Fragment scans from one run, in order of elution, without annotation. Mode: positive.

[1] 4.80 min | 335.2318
105.035 (65), 105.070 (35), 106.037 (39), 124.914 (33), 129.057 (39), 133.097 (33), 149.058 (100), 149.139 (35), 150.062 (74), 150.983 (35), 151.066 (67), 154.045 (44), 166.998 (33), 201.036 (33), 223.085 (33), 239.237 (44), 269.046 (35), 281.048 (40), 289.145 (44), 313.105 (37), 317.249 (37), 333.199 (42), 333.206 (51)

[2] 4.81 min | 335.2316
105.033 (33), 106.037 (43), 115.055 (20), 142.129 (21), 147.102 (23), 149.061 (100), 150.061 (55), 171.139 (20), 188.054 (30), 191.103 (33), 200.999 (22), 203.051 (20), 209.113 (28), 209.153 (22), 223.097 (20), 229.081 (23), 245.075 (26), 261.128 (20), 283.158 (21), 288.238 (26), 288.682 (30), 295.092 (20), 316.279 (33), 317.206 (45), 319.107 (21), 319.202 (25), 333.162 (22), 333.207 (44)

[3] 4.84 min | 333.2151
105.035 (35), 106.036 (6), 124.118 (6), 124.919 (5), 125.092 (5), 128.060 (7), 129.057 (6), 149.059 (100), 150.066 (26), 175.092 (6), 187.147 (5), 197.005 (7), 212.096 (5), 230.148 (5), 233.095 (5), 237.184 (5), 251.125 (7), 253.063 (5), 259.076 (7), 291.068 (4), 298.273 (5), 315.159 (6), 316.284 (11), 317.312 (7), 331.183 (5)

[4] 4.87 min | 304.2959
97.101 (15), 98.104 (14), 112.991 (13), 113.057 (17), 145.125 (19), 147.013 (15), 155.120 (19), 155.143 (14), 159.115 (18), 166.056 (17), 171.103 (15), 188.103 (13), 191.109 (16), 191.175 (15), 199.062 (13), 213.181 (14), 218.165 (13), 219.132 (13), 245.227 (14), 252.207 (14), 263.099 (15), 267.025 (13), 267.190 (13), 268.266 (100), 275.130 (13), 285.207 (14), 286.275 (71), 287.278 (16)

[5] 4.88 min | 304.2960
103.052 (26), 113.059 (27), 127.083 (32), 137.130 (30), 154.062 (32), 163.110 (29), 173.114 (32), 177.091 (30), 177.123 (26), 181.072 (35), 181.152 (27), 193.167 (26), 209.050 (27), 209.184 (36), 222.115 (31), 223.034 (25), 227.184 (27), 228.102 (40), 230.248 (29), 231.051 (25), 256.262 (100), 257.270 (29), 261.061 (27), 268.264 (34), 286.272 (34), 294.750 (27), 298.161 (57), 302.004 (26)

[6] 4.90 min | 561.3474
139.074 (15), 143.109 (14), 157.087 (16), 182.098 (11), 213.113 (26), 227.126 (28), 245.142 (23), 263.102 (11), 337.107 (16), 355.205 (39), 369.225 (20), 373.221 (64), 374.228 (12), 385.223 (15), 387.238 (31), 388.240 (19), 391.233 (12), 401.218 (35), 402.238 (23), 415.230 (25), 416.225 (14), 523.318 (13), 525.305 (100), 526.305 (19), 543.314 (62), 544.317 (33), 559.315 (11), 561.340 (32)

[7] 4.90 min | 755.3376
121.100 (58), 141.102 (58), 157.115 (58), 167.021 (60), 167.088 (60), 175.115 (67), 201.127 (58), 211.142 (55), 216.149 (58), 223.147 (60), 229.157 (62), 251.122 (67), 256.965 (67), 277.160 (58), 363.681 (72), 365.134 (97), 395.982 (67), 396.188 (67), 410.213 (55), 438.252 (55), 452.070 (55), 696.287 (60), 735.954 (62), 743.866 (58), 745.260 (72), 753.267 (100), 753.353 (92), 753.450 (97)

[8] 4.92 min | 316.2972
95.085 (6), 96.082 (6), 105.033 (52), 106.041 (6), 121.061 (6), 123.017 (6), 125.099 (6), 135.079 (6), 149.059 (100), 150.062 (15), 151.061 (7), 151.108 (6), 171.099 (13), 172.118 (7), 189.113 (9), 191.180 (10), 222.939 (6), 233.220 (9), 253.104 (7), 262.256 (8), 263.235 (6), 268.273 (10), 275.133 (7), 279.229 (6), 280.264 (38), 281.270 (8), 298.275 (51), 299.273 (11)

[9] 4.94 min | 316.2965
95.085 (4), 96.072 (4), 99.079 (4), 105.033 (18), 110.108 (5), 123.116 (6), 128.108 (4), 129.059 (4), 135.114 (4), 147.122 (6), 149.059 (100), 150.063 (26), 175.144 (4), 189.110 (8), 245.230 (11), 254.242 (11), 263.082 (5), 269.262 (5), 270.127 (5), 271.865 (6), 280.263 (49), 281.262 (13), 282.258 (9), 297.210 (7), 298.274 (46), 299.276 (11), 307.170 (6), 309.167 (5)

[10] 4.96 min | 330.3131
95.093 (4), 105.033 (21), 106.035 (3), 123.041 (6), 133.102 (4), 149.060 (100), 149.099 (5), 150.064 (7), 158.121 (4), 161.131 (4), 183.038 (4), 193.005 (4), 211.064 (3), 211.205 (14), 217.123 (4), 251.243 (4), 253.060 (5), 258.159 (3), 264.265 (11), 274.247 (4), 275.197 (6), 277.252 (5), 278.249 (4), 294.279 (70), 295.283 (31), 296.293 (6), 312.288 (9), 313.288 (5)

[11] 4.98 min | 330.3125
99.077 (8), 104.930 (8), 105.033 (53), 117.071 (8), 120.922 (8), 130.052 (9), 131.084 (15), 137.090 (9), 146.079 (8), 148.974 (8), 149.059 (100), 150.061 (9), 152.028 (8), 153.121 (9), 165.130 (9), 176.991 (9), 197.004 (8), 207.180 (9), 211.205 (9), 215.142 (9), 227.199 (8), 257.187 (9), 264.267 (17), 269.278 (8), 277.212 (9), 279.161 (8), 294.280 (38), 295.289 (8)

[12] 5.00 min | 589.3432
97.100 (19), 125.096 (20), 153.091 (7), 213.114 (27), 227.129 (71), 228.136 (10), 245.150 (9), 261.116 (10), 277.185 (10), 365.126 (11), 379.205 (9), 383.206 (41), 384.212 (16), 397.220 (37), 398.229 (9), 399.241 (9), 401.217 (100), 402.224 (21), 403.219 (9), 415.233 (53), 416.237 (27), 535.289 (24), 537.299 (7), 553.299 (69), 554.305 (20), 556.329 (8), 571.310 (65), 572.317 (19)

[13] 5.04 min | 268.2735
95.087 (37), 119.084 (37), 127.077 (28), 135.119 (37), 149.096 (30), 156.100 (28), 157.025 (28), 157.175 (35), 159.118 (28), 163.110 (28), 190.110 (28), 198.106 (42), 209.153 (28), 223.177 (27), 229.219 (25), 235.173 (31), 238.251 (100), 239.264 (28), 249.062 (34), 250.250 (42), 251.200 (49), 252.159 (27), 265.118 (27), 265.189 (30)

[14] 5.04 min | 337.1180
107.085 (47), 127.117 (42), 149.062 (42), 151.100 (42), 165.094 (44), 190.982 (51), 193.118 (42), 217.124 (44), 227.118 (44), 235.158 (49), 243.133 (51), 245.065 (44), 247.030 (58), 267.135 (49), 268.131 (53), 276.930 (42), 280.235 (42), 296.086 (49), 301.178 (47), 313.079 (44), 314.165 (51), 317.200 (42), 335.177 (40), 335.218 (100), 335.279 (56)

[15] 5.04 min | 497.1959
121.106 (25), 169.101 (23), 175.084 (23), 177.131 (20), 184.075 (20), 209.124 (21), 211.127 (20), 221.111 (24), 240.080 (25), 245.134 (23), 251.156 (24), 261.106 (100), 262.111 (41), 262.183 (24), 279.145 (25), 297.203 (21), 337.109 (21), 345.742 (21), 347.034 (23), 348.149 (26), 365.203 (21), 381.708 (24), 387.107 (23), 404.155 (28), 459.468 (26), 479.317 (21), 494.818 (33), 495.464 (27)

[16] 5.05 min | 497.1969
109.065 (29), 149.093 (38), 173.121 (29), 191.109 (27), 193.129 (27), 236.086 (27), 240.169 (27), 247.049 (29), 253.142 (36), 261.111 (100), 262.111 (33), 278.093 (30), 291.167 (27), 292.206 (27), 308.150 (31), 323.845 (32), 344.689 (27), 349.215 (32), 354.129 (33), 358.221 (31), 384.136 (32), 385.181 (27), 435.497 (27), 461.285 (60), 464.309 (30), 491.331 (29), 494.783 (35), 495.296 (39)

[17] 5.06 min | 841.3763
105.070 (90), 129.070 (76), 135.116 (79), 145.100 (76), 151.073 (76), 154.050 (83), 155.088 (76), 157.101 (86), 159.120 (76), 171.077 (100), 172.116 (79), 201.120 (97), 206.111 (83), 267.106 (90), 273.105 (79), 285.149 (86), 291.096 (93), 297.025 (79), 472.187 (90), 481.229 (86), 511.812 (79), 551.226 (86), 572.085 (93), 604.097 (86), 605.637 (86), 652.235 (93), 814.277 (93), 831.002 (79)

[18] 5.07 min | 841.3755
119.086 (55), 127.124 (53), 136.077 (51), 148.092 (57), 167.090 (70), 179.081 (47), 181.093 (70), 186.088 (47), 193.099 (70), 211.104 (79), 216.111 (49), 217.118 (51), 221.133 (47), 222.144 (51), 279.177 (100), 281.105 (47), 313.161 (51), 441.212 (60), 468.552 (49), 488.277 (47), 537.993 (47), 547.982 (47), 582.268 (47), 624.691 (51), 642.185 (47), 642.351 (47), 772.503 (49), 839.315 (49)

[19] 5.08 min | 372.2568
123.015 (5), 208.119 (8), 209.081 (5), 239.074 (5), 241.105 (5), 246.100 (5), 251.155 (5), 251.251 (5), 253.075 (5), 254.252 (8), 255.257 (5), 266.145 (5), 276.249 (5), 285.065 (5), 311.156 (8), 314.200 (5), 327.186 (6), 328.190 (6), 329.206 (7), 334.293 (5), 340.183 (10), 341.187 (8), 348.216 (7), 355.170 (5), 356.212 (100), 357.210 (17), 358.204 (5), 370.295 (7)

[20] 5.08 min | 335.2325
105.035 (55), 106.035 (32), 121.095 (27), 136.049 (32), 149.057 (100), 150.062 (53), 151.066 (28), 157.118 (32), 161.092 (33), 191.106 (27), 194.122 (25), 203.107 (27), 222.085 (27), 226.142 (25), 231.205 (31), 253.934 (33), 269.738 (31), 271.734 (27), 291.242 (28), 298.088 (33), 315.214 (28), 317.169 (20), 333.200 (84)

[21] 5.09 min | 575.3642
97.100 (19), 107.085 (17), 125.098 (22), 171.101 (6), 227.128 (71), 228.133 (18), 245.139 (30), 261.107 (12), 335.187 (6), 337.103 (40), 338.104 (9), 365.133 (25), 369.225 (48), 370.231 (13), 387.237 (100), 388.239 (19), 397.222 (21), 400.237 (8), 415.233 (67), 416.233 (16), 537.349 (6), 538.353 (9), 539.316 (39), 540.328 (23), 541.330 (7), 557.331 (63), 558.334 (20), 559.339 (7)

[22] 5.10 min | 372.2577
171.079 (10), 185.053 (11), 189.113 (10), 191.123 (10), 208.113 (12), 228.099 (12), 236.130 (10), 241.138 (10), 251.157 (12), 253.161 (11), 254.105 (10), 254.246 (10), 259.160 (10), 261.183 (10), 277.205 (12), 307.135 (10), 312.161 (18), 315.159 (10), 324.930 (11), 327.184 (18), 328.195 (15), 336.102 (11), 340.182 (41), 342.195 (10), 355.189 (13), 356.211 (100), 357.213 (29), 358.223 (14)

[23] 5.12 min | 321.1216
95.083 (7), 111.114 (7), 116.049 (7), 130.071 (8), 139.090 (7), 155.064 (7), 167.103 (8), 169.021 (7), 173.169 (7), 215.019 (7), 230.100 (8), 243.006 (7), 243.174 (12), 249.075 (7), 255.044 (9), 256.102 (7), 265.255 (7), 270.280 (15), 271.262 (9), 282.278 (25), 283.280 (23), 284.284 (21), 300.293 (25), 301.294 (52), 303.242 (7), 318.300 (85), 319.235 (7), 319.304 (100)

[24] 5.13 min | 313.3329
93.069 (20), 95.087 (8), 99.047 (8), 105.035 (25), 109.059 (8), 111.032 (9), 125.092 (8), 149.059 (100), 150.064 (14), 163.115 (8), 165.092 (9), 172.988 (8), 181.099 (9), 193.162 (8), 195.140 (9), 198.157 (8), 211.055 (8), 221.117 (8), 222.124 (10), 243.189 (8), 259.112 (9), 268.265 (46), 269.269 (17), 271.734 (9), 294.283 (8), 295.230 (29), 299.363 (10), 311.198 (10)

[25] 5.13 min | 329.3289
99.045 (8), 105.033 (35), 120.925 (9), 123.048 (10), 134.115 (9), 137.055 (7), 149.059 (81), 195.999 (9), 198.095 (7), 201.058 (10), 203.057 (7), 203.176 (10), 215.078 (8), 250.112 (11), 268.262 (100), 269.229 (7), 269.269 (27), 275.051 (7), 277.215 (14), 289.127 (7), 289.220 (8), 290.892 (9), 293.216 (8), 295.225 (9), 311.215 (10), 313.214 (8), 313.246 (10), 327.160 (9)

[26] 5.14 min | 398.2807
107.079 (7), 121.102 (9), 123.041 (8), 123.114 (9), 125.057 (8), 151.025 (7), 151.110 (8), 204.069 (9), 209.119 (8), 211.145 (8), 216.146 (8), 251.163 (8), 265.206 (9), 266.180 (8), 282.277 (13), 291.198 (8), 298.263 (7), 300.289 (100), 301.293 (30), 302.297 (8), 305.177 (9), 347.254 (7), 363.223 (8), 377.065 (8), 379.912 (8), 380.253 (8), 396.210 (9), 396.311 (10)

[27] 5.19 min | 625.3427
107.088 (8), 125.098 (12), 139.015 (8), 139.074 (7), 201.022 (8), 212.091 (7), 227.129 (9), 233.129 (7), 239.089 (7), 299.119 (7), 310.232 (11), 315.820 (8), 317.104 (8), 330.831 (8), 335.190 (7), 335.223 (13), 337.105 (100), 337.234 (17), 338.111 (26), 339.114 (11), 349.204 (7), 416.229 (7), 455.216 (8), 468.509 (9), 479.299 (9), 568.216 (7), 622.241 (8), 623.340 (7)

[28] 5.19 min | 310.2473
95.087 (25), 105.066 (23), 117.070 (25), 128.081 (25), 133.065 (28), 137.095 (32), 138.105 (26), 141.097 (31), 141.116 (24), 151.110 (25), 155.144 (26), 179.002 (25), 191.114 (32), 197.011 (28), 202.052 (28), 207.134 (100), 211.138 (26), 221.110 (25), 251.122 (25), 259.201 (24), 268.264 (43), 272.885 (24), 273.180 (37), 290.184 (25), 291.193 (79), 294.277 (28), 295.225 (33), 304.125 (28)

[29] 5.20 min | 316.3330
86.942 (6), 105.033 (46), 106.039 (7), 106.087 (19), 135.121 (5), 140.986 (6), 149.025 (6), 149.060 (100), 149.110 (6), 150.063 (19), 161.065 (6), 195.032 (6), 207.157 (6), 214.154 (6), 219.176 (6), 220.137 (5), 235.131 (6), 263.002 (6), 263.239 (7), 282.306 (6), 283.205 (6), 288.071 (6), 297.189 (6), 299.191 (7), 299.277 (10), 313.098 (6), 314.158 (6), 314.321 (7)

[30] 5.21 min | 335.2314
99.083 (38), 110.976 (38), 117.008 (40), 126.101 (40), 131.088 (41), 148.102 (41), 149.008 (38), 150.060 (34), 159.987 (36), 184.094 (43), 185.061 (49), 186.881 (38), 195.135 (41), 201.123 (41), 214.183 (41), 225.058 (47), 226.142 (41), 227.127 (38), 234.095 (38), 248.197 (36), 277.228 (45), 279.095 (36), 288.149 (41), 293.244 (49), 296.196 (45), 319.178 (36), 332.315 (36), 333.192 (100)

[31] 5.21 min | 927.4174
105.069 (24), 127.066 (25), 128.065 (23), 137.134 (24), 154.072 (24), 163.080 (24), 195.123 (22), 205.085 (22), 214.120 (22), 219.182 (23), 248.147 (30), 307.177 (38), 323.001 (28), 365.204 (32), 384.222 (25), 435.954 (23), 437.192 (35), 508.238 (23), 558.824 (23), 565.958 (28), 567.344 (26), 652.814 (26), 658.368 (26), 904.023 (23), 923.017 (100), 923.906 (27), 924.010 (81), 924.450 (37)

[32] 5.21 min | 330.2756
105.003 (5), 105.033 (24), 109.101 (9), 122.106 (5), 123.116 (9), 132.087 (7), 139.114 (5), 145.095 (5), 149.060 (100), 149.135 (9), 150.062 (8), 153.125 (12), 155.107 (13), 156.068 (5), 161.135 (7), 167.147 (5), 171.100 (14), 171.139 (5), 185.134 (6), 193.117 (9), 195.141 (5), 211.133 (11), 221.157 (6), 265.215 (8), 277.216 (30), 279.223 (9), 295.225 (20), 296.229 (7)

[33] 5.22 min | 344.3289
95.084 (1), 97.102 (2), 105.033 (16), 108.077 (2), 111.081 (1), 133.926 (2), 158.078 (1), 163.076 (55), 164.078 (8), 171.139 (1), 213.175 (2), 225.222 (4), 242.247 (4), 245.916 (1), 272.176 (2), 278.284 (9), 279.288 (4), 290.286 (2), 291.268 (5), 292.262 (2), 296.080 (2), 306.272 (2), 308.119 (2), 308.294 (100), 309.298 (15), 310.291 (2), 326.305 (10), 327.304 (5)

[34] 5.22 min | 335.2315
93.066 (39), 105.034 (39), 106.037 (66), 139.108 (42), 147.116 (31), 149.059 (45), 150.065 (100), 151.061 (31), 152.060 (35), 192.025 (35), 195.104 (39), 201.067 (42), 203.017 (55), 209.110 (32), 219.156 (31), 221.055 (48), 223.151 (31), 235.042 (37), 258.165 (44), 263.166 (32), 271.141 (32), 280.239 (34), 294.236 (58), 295.239 (39), 302.062 (35), 319.205 (24), 333.167 (39), 333.198 (44)

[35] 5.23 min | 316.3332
91.051 (10), 93.068 (9), 97.065 (11), 97.098 (10), 100.113 (11), 105.033 (49), 106.037 (9), 106.084 (9), 107.038 (13), 137.130 (11), 140.086 (13), 149.059 (100), 149.973 (12), 150.064 (29), 163.075 (40), 165.084 (9), 187.152 (12), 215.072 (10), 224.942 (11), 229.154 (10), 279.225 (20), 280.229 (24), 281.211 (20), 287.147 (10), 295.075 (10), 299.218 (11), 300.285 (12), 314.329 (14)

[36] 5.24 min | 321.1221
95.082 (48), 105.073 (100), 107.044 (58), 113.055 (46), 121.067 (42), 142.077 (38), 145.124 (52), 146.067 (40), 149.898 (44), 161.057 (38), 163.077 (48), 163.153 (42), 177.086 (44), 201.092 (38), 217.115 (42), 222.121 (38), 223.008 (42), 255.050 (42), 257.141 (38), 277.248 (52), 279.131 (44), 281.121 (38), 286.157 (42), 286.245 (46), 311.668 (54), 318.323 (44), 319.174 (54), 319.292 (48)

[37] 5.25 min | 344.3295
105.033 (35), 107.073 (5), 109.101 (5), 125.025 (7), 133.097 (5), 134.092 (6), 141.093 (5), 145.100 (6), 147.078 (6), 149.132 (6), 150.134 (5), 163.075 (100), 164.081 (8), 170.126 (6), 180.035 (5), 180.147 (5), 183.033 (5), 207.183 (5), 225.127 (6), 226.085 (6), 227.070 (5), 234.092 (7), 240.237 (6), 241.132 (6), 255.136 (5), 308.295 (15), 309.293 (9), 341.684 (7)

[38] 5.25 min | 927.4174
110.068 (18), 118.073 (18), 123.077 (18), 127.054 (19), 133.063 (18), 175.114 (19), 177.129 (22), 221.126 (20), 235.115 (19), 245.153 (19), 281.105 (20), 319.950 (19), 320.932 (18), 357.223 (19), 387.209 (25), 482.220 (19), 513.325 (19), 567.960 (26), 570.408 (19), 678.969 (20), 683.364 (19), 688.304 (20), 743.417 (23), 790.987 (35), 792.007 (24), 842.926 (19), 923.005 (100), 924.016 (47)

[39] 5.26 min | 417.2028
105.034 (44), 107.082 (35), 115.051 (40), 117.049 (42), 119.086 (100), 120.088 (77), 135.081 (83), 173.046 (38), 187.076 (48), 191.068 (42), 238.174 (46), 250.178 (40), 258.127 (50), 271.148 (44), 282.262 (38), 286.784 (46), 287.130 (46), 318.252 (44), 320.309 (46), 323.069 (40), 327.052 (48), 327.196 (37), 331.203 (40), 334.072 (38), 354.915 (40), 379.219 (37), 414.068 (29), 415.280 (60)

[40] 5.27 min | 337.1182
108.997 (15), 113.962 (16), 153.025 (19), 158.121 (16), 173.095 (15), 191.208 (20), 204.126 (22), 211.102 (21), 221.165 (16), 221.996 (17), 222.106 (19), 223.052 (20), 235.121 (23), 239.000 (14), 250.996 (15), 252.002 (16), 263.086 (17), 264.167 (16), 277.010 (16), 290.797 (16), 295.191 (14), 301.096 (16), 305.101 (16), 313.211 (16), 318.777 (15), 319.210 (16), 335.219 (100)

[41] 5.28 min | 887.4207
95.050 (70), 99.006 (70), 100.063 (83), 105.069 (70), 109.097 (73), 125.061 (80), 143.076 (97), 173.098 (70), 177.047 (73), 201.053 (77), 227.133 (70), 273.076 (70), 300.199 (90), 302.996 (73), 317.189 (73), 343.023 (77), 366.196 (70), 374.202 (77), 414.776 (83), 415.258 (73), 417.225 (80), 433.338 (87), 483.155 (73), 536.266 (77), 604.317 (83), 700.042 (73), 759.347 (100), 867.532 (87)

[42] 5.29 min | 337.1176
93.060 (9), 105.073 (7), 107.096 (8), 119.086 (13), 125.094 (6), 149.093 (6), 151.113 (7), 163.064 (7), 179.145 (6), 179.825 (7), 181.120 (8), 196.099 (9), 197.010 (8), 223.132 (15), 223.153 (8), 241.221 (7), 258.929 (6), 261.219 (7), 267.038 (8), 267.158 (8), 269.128 (8), 295.085 (7), 295.239 (7), 317.664 (7), 321.164 (7), 322.073 (7), 335.220 (100), 335.312 (7)

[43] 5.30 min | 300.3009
93.041 (2), 95.085 (1), 98.102 (2), 111.113 (2), 112.114 (2), 117.088 (2), 121.103 (2), 123.119 (2), 131.068 (2), 149.132 (2), 163.076 (2), 187.046 (2), 209.081 (2), 211.207 (2), 236.092 (2), 245.227 (2), 252.269 (12), 253.269 (2), 263.215 (2), 264.267 (8), 265.040 (2), 265.180 (2), 265.251 (5), 280.195 (2), 282.279 (100), 283.282 (24), 285.295 (2), 300.299 (2)

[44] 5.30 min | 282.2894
91.051 (31), 107.081 (26), 108.088 (29), 108.939 (26), 109.103 (22), 111.118 (26), 127.142 (21), 139.114 (21), 143.083 (30), 149.127 (25), 151.103 (25), 158.088 (21), 177.002 (29), 202.108 (25), 213.091 (22), 221.073 (28), 235.252 (22), 249.219 (25), 251.869 (21), 252.269 (100), 253.272 (61), 257.157 (22), 260.130 (34), 263.240 (25), 264.180 (22), 264.269 (33), 265.271 (25), 267.025 (25)

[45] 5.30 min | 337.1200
144.086 (16), 149.091 (16), 150.027 (19), 160.004 (15), 161.097 (18), 179.129 (15), 195.176 (18), 203.085 (15), 239.024 (15), 241.076 (17), 252.295 (15), 261.154 (17), 295.184 (18), 307.233 (18), 316.223 (30), 322.058 (16), 324.683 (19), 335.182 (11), 335.217 (100)

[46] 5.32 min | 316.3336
105.034 (20), 149.060 (100), 150.032 (7), 150.064 (21), 156.107 (8), 160.125 (9), 164.084 (8), 165.127 (7), 170.079 (7), 175.113 (6), 189.091 (7), 191.178 (7), 193.168 (6), 194.200 (7), 195.079 (8), 199.157 (6), 206.037 (8), 244.145 (7), 255.229 (25), 258.009 (8), 261.119 (7), 261.186 (11), 278.222 (7), 282.249 (6), 284.867 (8), 288.172 (7), 293.084 (6), 298.167 (7)

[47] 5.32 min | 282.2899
97.098 (70), 105.073 (73), 137.137 (60), 138.128 (63), 163.074 (70), 163.095 (67), 176.151 (70), 177.174 (67), 187.044 (63), 191.136 (83), 218.062 (70), 221.194 (60), 236.193 (80), 239.043 (67), 241.132 (67), 243.229 (73), 249.182 (73), 252.220 (80), 252.267 (100), 264.269 (70), 265.263 (60), 266.282 (87), 280.232 (70)

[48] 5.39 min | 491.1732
105.034 (12), 106.037 (2), 149.060 (14), 150.064 (2), 160.991 (2), 179.001 (2), 197.011 (2), 215.023 (2), 249.043 (3), 250.045 (2), 267.054 (4), 268.052 (1), 273.077 (1), 285.061 (3), 327.050 (1), 334.097 (100), 334.657 (1), 335.098 (7), 336.090 (1), 345.061 (3), 346.201 (1), 353.065 (1), 371.080 (8), 372.086 (1), 389.088 (3), 475.108 (18), 476.107 (4), 477.112 (1)

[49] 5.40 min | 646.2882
105.033 (18), 105.075 (3), 109.101 (3), 117.066 (3), 147.080 (3), 149.060 (80), 150.063 (6), 151.068 (4), 169.996 (3), 191.189 (3), 288.912 (3), 305.225 (3), 307.146 (3), 315.122 (41), 316.126 (11), 317.127 (3), 332.150 (12), 332.312 (4), 337.105 (100), 338.099 (3), 365.197 (3), 387.193 (3), 400.255 (3), 403.264 (3), 482.224 (3), 484.208 (3), 577.400 (3), 629.366 (3)

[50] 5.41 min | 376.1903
105.033 (23), 106.036 (2), 149.059 (100), 150.063 (11), 151.065 (2), 193.085 (2), 337.102 (2), 359.154 (1)

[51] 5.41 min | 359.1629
77.008 (3), 98.019 (2), 105.033 (53), 106.037 (8), 111.045 (2), 119.088 (3), 141.062 (3), 149.030 (3), 149.059 (100), 150.062 (7), 151.113 (3), 163.076 (63), 164.078 (6), 179.116 (3), 187.152 (3), 201.143 (3), 203.008 (3), 221.117 (3), 237.174 (3), 243.220 (3), 249.160 (3), 255.072 (3), 295.160 (3), 304.160 (3), 307.201 (3), 340.333 (3), 341.144 (3), 357.266 (3)

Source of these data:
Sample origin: Homo sapiens
Mass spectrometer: maXis
Material: skin swab
Project: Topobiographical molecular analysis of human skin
